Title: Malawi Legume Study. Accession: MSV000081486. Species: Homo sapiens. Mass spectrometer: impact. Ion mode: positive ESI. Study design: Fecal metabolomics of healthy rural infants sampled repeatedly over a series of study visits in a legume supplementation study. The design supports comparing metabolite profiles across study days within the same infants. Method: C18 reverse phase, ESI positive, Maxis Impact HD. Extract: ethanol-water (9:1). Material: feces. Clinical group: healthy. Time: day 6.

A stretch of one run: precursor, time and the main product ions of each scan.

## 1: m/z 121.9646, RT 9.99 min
strong (above 20% of base peak): 121.967
weak (below 20%): 107.075

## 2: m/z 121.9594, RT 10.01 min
strong (above 20% of base peak): 103.953

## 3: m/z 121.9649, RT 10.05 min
strong (above 20% of base peak): 121.966
weak (below 20%): 80.939 / 106.067 / 119.051

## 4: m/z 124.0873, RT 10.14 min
strong (above 20% of base peak): 124.087
weak (below 20%): 83.061

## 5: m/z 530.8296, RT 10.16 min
strong (above 20% of base peak): 90.978 / 158.966 / 226.951
weak (below 20%): 162.911 / 163.003 / 184.887 / 191.016 / 200.955 / 216.924 / 227.958 / 228.103 / 228.946 / 235.960 / 243.943 / 256.971 / 258.891 / 282.987 / 283.263 / 294.934 / 295.942 / 295.982 / 316.969 / 322.966 / 326.878 / 326.943 / 331.146 / 361.244 / 392.190 / 392.990 / 440.949 / 463.092 / 465.217 / 527.365 / 529.016

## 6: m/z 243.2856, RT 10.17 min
strong (above 20% of base peak): 85.103 / 107.967 / 243.286
weak (below 20%): 90.909 / 90.965 / 106.946 / 176.012 / 176.071 / 177.039 / 196.114 / 197.985 / 217.093

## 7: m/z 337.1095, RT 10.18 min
strong (above 20% of base peak): 102.079 / 129.987 / 132.987 / 253.111 / 254.197 / 268.955 / 270.977 / 294.322

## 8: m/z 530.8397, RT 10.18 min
strong (above 20% of base peak): 158.965 / 226.952
weak (below 20%): 82.970 / 90.978 / 150.934 / 174.959 / 184.879 / 190.875 / 203.072 / 207.904 / 223.968 / 226.922 / 228.951 / 240.970 / 243.934 / 259.966 / 308.949 / 314.048 / 327.043 / 340.887 / 347.926 / 362.927 / 363.198 / 394.931 / 396.890 / 396.980 / 399.892 / 415.114 / 420.841 / 443.009 / 443.329 / 462.990 / 528.412 / 529.262 / 529.328 / 530.842

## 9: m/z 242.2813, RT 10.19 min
strong (above 20% of base peak): 242.285
weak (below 20%): 85.102 / 90.981 / 106.951 / 107.967 / 172.981 / 175.041 / 224.114

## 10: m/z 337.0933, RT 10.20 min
strong (above 20% of base peak): 90.978 / 132.989 / 133.085 / 133.993 / 135.003 / 137.049 / 140.974 / 199.040 / 202.990 / 203.106 / 204.064 / 221.129 / 223.079 / 224.117 / 226.951 / 268.959 / 269.075 / 270.978 / 277.134 / 297.334 / 321.171 / 335.166 / 335.229

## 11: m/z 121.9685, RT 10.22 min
strong (above 20% of base peak): 121.966
weak (below 20%): 107.063

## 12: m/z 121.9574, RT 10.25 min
strong (above 20% of base peak): 98.948 / 103.957 / 105.071

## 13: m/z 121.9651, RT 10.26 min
strong (above 20% of base peak): 121.966
weak (below 20%): 80.938

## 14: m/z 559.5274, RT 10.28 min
strong (above 20% of base peak): 559.519
weak (below 20%): 90.976 / 104.008 / 155.964 / 158.965 / 186.044 / 216.891 / 216.913 / 222.986 / 226.957 / 228.948 / 242.858 / 254.953 / 258.994 / 268.965 / 270.984 / 286.989 / 287.150 / 294.923 / 294.991 / 325.160 / 326.888 / 352.901 / 354.839 / 354.975 / 355.142 / 362.933 / 376.950 / 394.883 / 421.044 / 430.921 / 476.952 / 499.898 / 556.456 / 557.446 / 557.504

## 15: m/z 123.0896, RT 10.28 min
strong (above 20% of base peak): 123.091
weak (below 20%): 83.047 / 121.138

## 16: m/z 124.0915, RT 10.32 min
strong (above 20% of base peak): 82.065 / 107.060

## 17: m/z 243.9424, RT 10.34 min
strong (above 20% of base peak): 242.283
weak (below 20%): 90.978 / 107.968 / 130.969 / 135.975 / 172.113 / 175.014 / 177.073 / 201.196

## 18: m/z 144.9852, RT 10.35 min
strong (above 20% of base peak): 121.966
weak (below 20%): 122.970 / 123.965 / 131.961

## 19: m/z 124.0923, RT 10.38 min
strong (above 20% of base peak): 80.055 / 83.059 / 84.047

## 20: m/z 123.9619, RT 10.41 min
strong (above 20% of base peak): 83.061 / 123.964
weak (below 20%): 82.033 / 82.938 / 96.078 / 109.059 / 122.082

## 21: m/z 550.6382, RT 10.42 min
strong (above 20% of base peak): 101.024 / 123.088 / 140.968 / 158.965 / 175.975 / 177.163 / 226.951 / 296.336 / 298.349 / 314.206 / 548.356 / 548.606
weak (below 20%): 148.935 / 237.113 / 243.937 / 250.067 / 252.879 / 259.992 / 277.948 / 326.881 / 363.191 / 383.014 / 414.909 / 415.280 / 436.953 / 450.196 / 460.278 / 482.207 / 507.015 / 528.470 / 547.578

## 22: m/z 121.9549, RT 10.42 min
strong (above 20% of base peak): 98.950

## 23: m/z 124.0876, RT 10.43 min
strong (above 20% of base peak): 124.087
weak (below 20%): 83.061

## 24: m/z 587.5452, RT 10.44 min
strong (above 20% of base peak): 108.951 / 129.986 / 158.960 / 187.072 / 216.921 / 226.948 / 232.960 / 245.110 / 276.056 / 282.280 / 294.938 / 338.971 / 350.859 / 380.888 / 385.104 / 385.205 / 399.651 / 420.171 / 421.846 / 449.114 / 449.227 / 470.114 / 531.324 / 531.362 / 547.003
weak (below 20%): 90.978 / 195.969 / 314.028 / 320.106 / 337.929 / 345.239 / 383.944 / 392.919 / 451.135 / 461.284 / 522.919

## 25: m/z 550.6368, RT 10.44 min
strong (above 20% of base peak): 550.629
weak (below 20%): 119.086 / 121.106 / 179.067 / 208.984 / 216.918 / 226.949 / 230.981 / 243.942 / 264.267 / 276.940 / 280.781 / 282.096 / 284.953 / 298.346 / 299.359 / 340.953 / 343.232 / 345.233 / 346.970 / 387.991 / 398.094 / 401.292 / 416.974 / 481.205 / 493.265 / 498.978 / 507.028 / 524.718 / 547.364 / 548.058 / 548.329 / 548.398 / 548.470 / 548.515 / 548.978

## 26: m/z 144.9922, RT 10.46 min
strong (above 20% of base peak): 121.966
weak (below 20%): 117.983 / 123.966 / 131.960

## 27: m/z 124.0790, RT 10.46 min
strong (above 20% of base peak): 83.060

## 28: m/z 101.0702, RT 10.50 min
strong (above 20% of base peak): 101.073
weak (below 20%): 100.114

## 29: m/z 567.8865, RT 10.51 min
strong (above 20% of base peak): 158.965 / 226.951 / 294.940 / 362.929 / 430.919
weak (below 20%): 90.975 / 128.958 / 161.017 / 162.997 / 178.978 / 183.023 / 229.043 / 235.951 / 270.971 / 282.282 / 298.885 / 299.304 / 310.313 / 311.316 / 333.073 / 344.220 / 362.876 / 428.951 / 429.014 / 429.279 / 431.205 / 431.926 / 433.008 / 497.925 / 498.909 / 499.158 / 520.085 / 521.269 / 555.005 / 564.369 / 564.837
